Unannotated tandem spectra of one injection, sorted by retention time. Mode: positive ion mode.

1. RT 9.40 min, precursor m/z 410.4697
(410.4702 100), (264.2626 15), (116.0749 14), (352.3661 14), (283.3249 13), (137.1433 12)
(145.1002 11), (156.1370 10), (215.1317 10), (184.0723 10)

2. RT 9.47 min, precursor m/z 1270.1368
(760.5861 100), (761.5833 68), (734.5670 32), (184.0756 28), (735.5612 24), (786.6070 21)
(744.5923 19), (760.6568 17), (758.6945 16), (494.6783 15)

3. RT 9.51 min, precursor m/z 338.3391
(338.3389 100), (191.0970 12), (126.0925 11), (324.7467 11), (156.1294 9), (190.0871 9)
(294.8522 8), (303.9701 8), (101.0599 8), (213.1107 8)

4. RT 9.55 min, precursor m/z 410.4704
(410.4708 100), (214.2522 10), (158.1855 10), (186.2220 10), (242.2839 5), (184.0762 4)
(354.4363 4), (335.7716 4), (218.0871 3), (376.3311 3)

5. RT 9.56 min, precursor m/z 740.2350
(184.0726 100), (699.2098 15), (701.2076 11), (185.0754 10), (700.2131 9), (361.2743 4)
(186.0762 4)

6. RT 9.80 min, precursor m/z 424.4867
(424.4868 100), (198.2149 25), (172.2088 16), (254.2836 16), (108.0450 15), (408.4594 14)
(119.0842 14), (140.1161 13), (279.1556 13), (132.0979 12)

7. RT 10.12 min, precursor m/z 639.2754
(279.1110 100), (271.2055 51), (335.1737 42), (223.0511 41), (280.1158 24), (215.1406 22)
(268.2934 21), (147.1148 20), (395.0531 18), (193.0417 15)

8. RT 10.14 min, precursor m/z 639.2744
(279.1138 100), (271.2010 42), (335.1746 37), (147.1158 32), (280.1168 24), (639.2786 21)
(215.1398 17), (223.0500 17), (193.0401 17), (224.0479 16)

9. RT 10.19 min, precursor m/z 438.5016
(438.5010 100), (436.4769 12), (311.9479 9), (396.4149 8), (188.1983 7), (436.2375 6)
(242.2806 6), (423.4376 6), (154.1144 6), (313.1497 6)

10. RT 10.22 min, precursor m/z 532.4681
(532.4689 100), (125.8938 17), (530.4639 13), (487.4109 12), (229.1494 12), (249.1755 11)
(271.2732 11), (284.2889 11), (360.3317 11), (121.0656 11)

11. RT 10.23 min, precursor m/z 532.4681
(532.4683 100), (406.0719 9), (262.2511 9), (223.0644 8), (124.0864 8), (136.0862 8)
(156.1470 8), (232.1687 8), (257.2222 8), (280.2617 8)

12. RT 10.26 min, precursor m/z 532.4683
(532.4686 100), (262.2527 32), (513.7545 15), (273.2943 14), (278.2887 14), (209.1282 13)
(256.2636 13), (529.5533 13), (270.3232 13), (133.0679 12)

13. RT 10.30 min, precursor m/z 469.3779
(240.2633 100), (254.2870 55), (287.1740 55), (469.3815 50), (282.3090 40), (109.0989 37)
(128.1388 37), (466.5295 35), (258.2734 34), (109.1197 31)

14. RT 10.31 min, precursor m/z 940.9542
(494.5647 100), (495.5703 47), (496.5744 11), (937.7183 8), (522.5992 7), (184.0744 7)
(497.5638 6), (558.4673 6), (615.5195 5), (384.3169 5)

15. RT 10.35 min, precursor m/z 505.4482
(242.2798 100), (502.4569 88), (256.2633 85), (284.2953 75), (287.3168 66), (97.1011 59)
(240.2948 59), (193.1938 53), (119.0880 50), (492.0638 49)

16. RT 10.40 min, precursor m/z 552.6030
(550.6254 100), (282.3138 43), (254.2831 35), (283.3163 33), (256.2582 27), (228.2265 26)
(255.2871 23), (270.2751 19), (270.3090 14), (464.5139 13)

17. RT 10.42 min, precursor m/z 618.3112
(521.2224 100), (523.2190 37), (335.0608 34), (333.0677 30), (522.2225 22), (124.0867 15)
(315.0504 12), (256.2625 10), (252.2647 9), (205.1316 8)

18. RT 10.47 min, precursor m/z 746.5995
(184.0720 100), (605.5449 59), (361.2733 39), (744.5889 34), (746.6060 32), (385.2764 23)
(606.5499 23), (494.5689 21), (604.5404 17), (390.2707 15)

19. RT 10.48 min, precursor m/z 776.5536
(385.2707 100), (390.2742 66), (387.2895 48), (184.0725 47), (495.5674 47), (774.5361 38)
(361.2741 36), (494.5606 34), (637.5563 32), (774.6351 28)

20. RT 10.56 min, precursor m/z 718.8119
(184.0713 100), (575.4979 18), (438.5031 17), (718.8075 16), (339.2849 11), (578.5072 10)
(576.5204 10), (577.5115 10), (340.2996 8), (193.1963 8)

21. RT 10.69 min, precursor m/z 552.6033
(282.3163 100), (254.2793 77), (550.6318 63), (552.6014 43), (256.2601 38), (492.5515 33)
(283.3141 32), (464.5169 32), (255.2884 24), (226.2536 23)

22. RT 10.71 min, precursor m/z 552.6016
(282.3131 100), (254.2814 42), (492.5459 36), (550.6230 36), (284.2904 23), (256.2602 23)
(494.5593 20), (309.2744 19), (257.2712 19), (226.2519 18)

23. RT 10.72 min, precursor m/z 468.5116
(468.5088 100), (466.5308 65), (240.2631 24), (450.4968 23), (465.5162 19), (244.2715 18)
(380.4208 14), (254.2826 14), (141.1288 13), (230.2471 13)

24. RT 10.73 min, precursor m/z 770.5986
(184.0728 100), (494.5622 20), (627.5309 16), (495.5608 11), (164.0069 11), (185.0776 10)
(439.5015 9), (770.5951 9), (184.1863 8), (731.5077 8)

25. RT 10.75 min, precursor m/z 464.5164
(464.5153 100), (242.2855 21), (450.5027 20), (98.1066 15), (256.0662 15), (215.2607 14)
(254.2822 14), (109.1030 13), (263.1892 12), (424.4401 12)

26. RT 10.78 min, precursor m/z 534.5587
(494.5270 100), (534.5648 95), (532.5504 90), (256.2617 63), (137.1293 61), (270.3156 52)
(284.2921 48), (510.8654 43), (397.7114 42), (532.7365 41)

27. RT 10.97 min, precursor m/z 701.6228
(184.1289 100), (701.6237 16), (185.1321 7), (339.3902 4), (685.6390 4)

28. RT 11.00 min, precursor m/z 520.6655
(107.1166 100), (397.2978 94), (166.7991 83), (107.1351 80), (93.1021 79), (123.1525 74)
(472.6743 74), (121.1406 71), (233.1402 70), (506.8371 70)

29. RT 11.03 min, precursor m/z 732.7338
(184.1292 100), (688.6525 21), (687.6525 18), (607.5795 10), (663.6561 8), (185.1284 8)
(337.3798 6), (338.3724 6), (512.7535 5), (123.1526 5)

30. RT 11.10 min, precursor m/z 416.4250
(416.4232 100), (163.1235 9), (222.0712 8), (186.0369 7), (403.6965 7), (229.0778 7)
(368.0559 7), (196.8668 7), (245.1231 7), (365.0912 7)

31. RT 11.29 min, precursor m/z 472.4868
(472.4853 100), (469.5132 25), (470.5226 8), (224.0931 7), (166.1100 6), (428.0607 6)
(359.2507 6), (211.1368 5), (245.2703 5), (321.3107 5)

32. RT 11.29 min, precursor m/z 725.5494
(361.2703 100), (337.2766 69), (364.2609 45), (362.2743 38), (685.4280 32), (339.2880 31)
(666.4858 28), (269.2256 27), (279.2676 25), (725.5448 24)

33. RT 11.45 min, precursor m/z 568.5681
(282.3138 100), (282.2808 66), (254.2829 46), (283.3173 38), (300.2880 38), (510.5624 34)
(520.5804 30), (268.2974 27), (464.5168 23), (566.6203 22)

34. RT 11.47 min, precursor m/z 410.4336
(410.4315 100), (158.1525 38), (124.0940 12), (256.2649 12), (132.0997 11), (127.0811 11)
(111.1157 10), (172.1667 9), (187.1880 9), (380.1893 9)

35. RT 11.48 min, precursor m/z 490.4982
(490.4962 100), (242.2824 58), (270.3306 37), (420.4040 34), (252.2623 33), (165.1045 31)
(207.1923 29), (166.1021 28), (271.3228 28), (134.8831 27)

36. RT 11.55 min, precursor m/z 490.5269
(490.5319 100), (329.1927 29), (109.1007 29), (124.0915 29), (222.1832 26), (315.1857 26)
(269.2993 25), (363.2997 24), (140.0824 23), (249.1221 23)

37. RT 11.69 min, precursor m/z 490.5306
(242.2823 100), (490.5298 74), (270.3201 52), (452.4821 51), (287.0179 37), (118.0905 31)
(169.1908 30), (267.1127 30), (125.0882 28), (428.3365 28)

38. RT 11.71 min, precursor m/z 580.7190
(254.3185 100), (282.3550 93), (284.3347 35), (240.3003 31), (255.3219 27), (296.3716 24)
(580.7253 19), (268.3351 16), (256.3004 15), (298.3492 13)

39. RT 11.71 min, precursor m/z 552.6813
(282.3534 100), (254.3188 68), (550.6664 53), (534.6367 47), (284.3325 32), (226.2854 23)
(256.3013 19), (298.3496 19), (311.3382 19), (270.3148 19)

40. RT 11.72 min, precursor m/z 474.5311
(472.5544 100), (139.0998 8), (121.1182 8), (288.1304 8), (457.8443 8), (124.0977 7)
(155.1104 7), (149.1550 7), (341.4018 7), (429.4163 7)

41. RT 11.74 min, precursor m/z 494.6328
(452.5457 100), (453.5445 82), (254.3139 53), (492.7146 35), (479.5715 35), (491.1111 35)
(270.3136 35), (305.1860 33), (258.3173 31), (149.1495 30)

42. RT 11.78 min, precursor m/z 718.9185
(718.9161 100), (184.0982 72), (716.9110 19), (340.3373 15), (716.6877 14), (480.4042 13)
(185.1109 12), (137.8623 11), (205.1809 11), (132.1175 11)

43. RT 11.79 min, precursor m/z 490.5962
(490.5963 100), (452.5461 44), (488.5687 28), (159.0141 21), (487.4492 18), (488.6525 17)
(222.2153 17), (258.0343 17), (320.3734 16), (124.1028 15)

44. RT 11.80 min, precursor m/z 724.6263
(361.3213 100), (364.3098 52), (724.6265 34), (583.5895 24), (363.3341 20), (331.3159 19)
(184.1005 19), (362.3213 17), (584.5951 15), (124.1066 14)

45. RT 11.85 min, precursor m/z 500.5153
(500.5157 100), (453.4747 9), (198.2221 8), (119.0834 7), (133.0881 7), (284.2985 7)
(410.3356 7), (283.3173 7), (233.0714 6), (170.1908 6)

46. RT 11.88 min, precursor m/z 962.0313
(510.5574 100), (452.4776 78), (508.5490 61), (508.5690 59), (511.5587 45), (509.5769 31)
(453.4815 15), (467.5417 15), (468.5467 13), (512.5614 10)

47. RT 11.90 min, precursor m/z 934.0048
(482.5294 100), (483.5312 47), (480.5458 21), (481.5140 9), (484.5433 9), (466.5338 8)
(454.4840 6), (481.5605 6), (467.5413 6), (442.8174 5)

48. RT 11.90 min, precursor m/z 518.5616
(518.5618 100), (270.3112 60), (475.4602 40), (474.4590 39), (516.5538 28), (391.8228 25)
(515.3590 23), (384.0630 22), (444.2994 22), (516.4126 21)

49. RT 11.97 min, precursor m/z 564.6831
(264.3044 100), (282.3531 33), (252.3031 23), (284.3318 16), (265.3080 16), (282.3156 14)
(254.3180 11), (253.3048 8), (268.3343 8), (286.3456 7)

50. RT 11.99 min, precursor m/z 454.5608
(452.5462 100), (198.2487 15), (228.2676 15), (226.2830 14), (200.2246 13), (254.3176 12)
(282.3472 10), (230.2793 8), (379.2326 8), (201.2303 7)

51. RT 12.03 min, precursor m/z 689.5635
(689.5648 100), (184.0704 28), (466.5302 28), (439.3636 27), (411.3435 22), (551.4958 21)
(467.4152 20), (517.4186 20), (47.9756 19), (130.0715 15)

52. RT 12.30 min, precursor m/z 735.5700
(184.0724 100), (466.5357 20), (185.0762 17), (437.3579 13), (467.5381 9), (603.5435 6)
(468.5352 6), (522.6011 5), (667.6406 5), (523.5922 5)

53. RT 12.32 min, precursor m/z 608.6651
(282.3141 100), (284.2932 34), (520.5859 31), (606.6607 27), (283.3188 24), (508.5447 21)
(125.0703 20), (590.6149 19), (482.5233 19), (467.5334 15)

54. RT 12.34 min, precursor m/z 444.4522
(444.4528 100), (423.4699 14), (317.7944 13), (376.2906 12), (206.0769 11), (331.1130 11)
(407.3446 11), (259.1372 11), (185.9761 10), (442.2761 10)

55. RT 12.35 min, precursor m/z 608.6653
(282.3128 100), (283.3159 43), (254.2827 25), (608.6686 19), (268.2935 19), (125.0762 18)
(284.2907 18), (520.5287 17), (606.6683 16), (380.4161 15)

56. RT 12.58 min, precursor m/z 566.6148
(282.3130 100), (254.2832 33), (283.3201 22), (228.2301 22), (464.5128 21), (284.2915 19)
(520.5761 19), (300.2844 18), (268.2946 17), (282.2731 15)

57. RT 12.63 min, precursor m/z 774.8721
(184.0713 100), (164.0113 22), (730.4965 20), (480.5416 19), (482.5449 18), (154.1014 18)
(771.2101 18), (772.8749 18), (385.2701 17), (772.5263 15)

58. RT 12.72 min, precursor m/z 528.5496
(528.5468 100), (282.3143 32), (254.2846 20), (526.5988 14), (239.1473 13), (283.3204 12)
(136.1188 12), (525.5805 12), (214.1453 12), (205.1973 11)

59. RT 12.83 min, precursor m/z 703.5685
(184.0710 100), (339.2846 18), (166.0949 13), (185.0739 9), (494.5696 8), (563.5459 7)
(111.1174 6), (167.1072 6), (312.9446 6), (127.1433 5)

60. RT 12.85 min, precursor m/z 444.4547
(444.4551 100), (99.0796 9), (256.3047 9), (442.3784 8), (232.2019 8), (121.0614 7)
(219.1716 7), (124.0363 7), (397.2676 7), (112.0753 7)

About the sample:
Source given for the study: Pseudomonas aeruginosa group
MS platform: maXis
This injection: material: sputum (uncultured); health: cystic fibrosis
Data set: WinCF pH Experiments
Keywords: cystic fibrosis
